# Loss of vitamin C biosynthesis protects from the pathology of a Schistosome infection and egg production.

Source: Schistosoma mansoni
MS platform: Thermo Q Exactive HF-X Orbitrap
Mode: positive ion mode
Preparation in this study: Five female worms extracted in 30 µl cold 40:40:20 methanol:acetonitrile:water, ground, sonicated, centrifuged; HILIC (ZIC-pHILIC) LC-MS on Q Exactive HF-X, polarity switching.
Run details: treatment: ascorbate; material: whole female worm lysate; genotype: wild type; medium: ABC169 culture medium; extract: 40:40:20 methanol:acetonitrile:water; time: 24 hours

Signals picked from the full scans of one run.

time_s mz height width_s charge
246 540.283 8.6e4 7 -
247 117.102 1.5e5 30 -
247 269.100 1.4e5 23 -
247 268.185 7.9e4 9 -
248 120.065 2.0e5 17 -
248 119.065 1.4e5 41 -
249 447.115 1.7e5 14 -
249 237.123 1.2e5 10 -
251 118.101 2.8e5 5 -
251 160.901 1.9e5 8 -
251 96.044 1.0e5 13 -
252 364.244 1.0e5 9 -
253 171.149 1.2e6 120 -
253 128.953 2.8e5 14 -
253 144.927 2.3e5 11 -
253 114.055 1.7e5 10 -
253 206.991 1.6e5 11 -
253 109.076 1.0e5 28 -
254 225.416 3.3e5 17 -
254 111.055 2.0e5 7 -
254 116.107 1.4e5 22 -
254 215.138 1.2e5 10 -
254 112.050 9.6e4 24 -
255 251.196 1.3e6 8 -
255 127.123 1.0e6 3 -
255 231.144 8.9e5 6 -
255 121.039 7.3e5 8 -
255 139.050 6.4e5 25 -
255 170.128 6.0e5 7 -
255 95.060 5.4e5 26 -
255 112.087 2.6e5 14 -
255 136.048 2.3e5 15 -
255 287.206 2.1e5 9 -
255 232.154 2.0e5 11 -
255 123.079 1.7e5 5 -
255 300.325 1.6e5 16 -
255 208.990 1.6e5 12 -
255 152.022 1.1e5 14 -
255 77.877 1.1e5 39 -
255 181.094 9.9e4 8 -
255 213.123 9.2e4 16 -
255 253.117 8.9e4 14 -
255 89.071 8.6e4 16 -
255 157.133 7.8e4 7 -
255 330.201 7.0e4 10 -
256 372.242 6.0e5 8 -
256 316.211 1.2e5 14 -
256 199.107 1.1e5 24 -
256 94.065 9.1e4 7 -
256 112.075 8.5e4 13 -
258 94.045 1.2e5 8 -
259 728.405 1.8e5 7 -
259 100.112 1.1e5 13 -
259 222.054 1.1e5 22 -
259 110.020 8.0e4 15 -
260 156.954 6.0e4 7 -
261 118.061 1.5e5 12 -
261 144.065 1.1e5 8 -
261 589.347 1.0e5 12 -
261 130.086 8.6e4 18 -
261 72.044 7.1e4 7 -
262 228.232 1.1e5 8 -
264 74.060 6.1e5 31 -
264 162.076 1.6e5 41 -
264 209.103 1.5e5 10 -
264 221.084 1.5e5 26 -
264 373.097 1.1e5 14 -
264 146.980 1.0e5 23 -
266 462.145 6.1e5 31 1
266 159.112 1.8e5 9 -
266 248.058 1.5e5 33 -
266 213.159 1.4e5 5 -
266 146.081 1.2e5 17 -
266 114.073 1.2e5 18 -
266 728.907 1.1e5 24 -
266 226.179 8.7e4 9 -
266 80.332 7.4e4 16 -
267 446.118 2.1e5 18 -
267 120.966 1.2e5 9 -
267 145.133 1.1e5 51 -
268 115.086 3.6e5 9 -
269 127.123 4.1e5 9 -
269 104.107 3.7e5 6 -
269 84.064 3.0e5 7 -
269 74.061 1.5e5 12 -
269 181.029 1.4e5 12 -
269 145.097 9.2e4 15 -
270 332.330 4.3e5 9 -
270 304.299 4.3e5 9 -
270 247.166 3.5e5 10 -
270 788.614 3.0e5 9 -
270 758.567 2.1e5 9 -
270 97.039 1.6e5 48 -
270 127.086 1.5e5 31 -
270 835.602 1.3e5 10 -
270 124.059 1.2e5 7 -
270 158.154 1.1e5 13 -
271 114.091 5.9e5 22 -
271 128.070 2.9e5 69 -
271 70.065 2.3e5 16 -
